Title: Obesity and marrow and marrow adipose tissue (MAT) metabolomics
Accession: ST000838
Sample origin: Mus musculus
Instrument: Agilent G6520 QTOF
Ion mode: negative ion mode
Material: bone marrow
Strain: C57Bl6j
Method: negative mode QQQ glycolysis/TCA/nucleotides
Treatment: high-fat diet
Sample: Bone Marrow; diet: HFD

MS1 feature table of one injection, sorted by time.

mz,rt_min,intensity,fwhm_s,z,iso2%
671.474,2.00,4.5e3,14,1,-
602.345,2.00,4.4e3,19,1,40
223.029,2.00,4.1e3,19,-,-
655.506,2.00,3.4e3,11,-,-
579.338,2.00,3.3e3,27,-,-
433.247,2.00,2.7e3,8,-,-
336.329,2.00,2.3e3,14,-,-
331.265,2.00,2.2e3,14,-,-
783.571,2.00,2.2e3,22,-,-
679.520,2.00,2.2e3,14,-,-
445.223,2.00,2.1e3,10,-,-
324.292,2.00,2.1e3,15,-,-
604.329,2.00,2.0e3,10,-,-
431.235,2.00,1.9e3,9,-,-
678.543,2.00,1.8e3,11,-,-
329.251,2.00,1.7e3,5,-,-
137.061,2.00,1.5e3,14,-,-
760.556,2.00,1.4e3,11,-,-
195.102,2.00,1.4e3,15,-,-
139.077,2.00,1.3e3,17,-,-
575.328,2.00,1.3e3,27,-,-
605.345,2.00,1.3e3,17,-,-
421.258,2.00,1.3e3,9,-,-
500.281,2.00,1.2e3,8,-,-
464.302,2.00,1.2e3,5,-,-
642.491,2.01,4.0e3,13,-,-
555.343,2.01,3.9e3,20,-,-
315.292,2.01,3.8e3,13,-,-
685.556,2.01,3.3e3,6,-,-
165.042,2.01,3.1e3,18,-,-
365.246,2.01,2.9e3,19,-,-
583.366,2.01,2.3e3,18,-,-
418.115,2.01,2.2e3,21,-,-
355.170,2.01,1.8e3,6,-,-
375.207,2.01,1.8e3,15,-,-
373.196,2.01,1.7e3,15,-,-
383.199,2.01,1.5e3,6,-,-
494.322,2.01,1.5e3,12,-,-
714.528,2.01,1.4e3,10,-,-
219.176,2.01,1.3e3,11,-,-
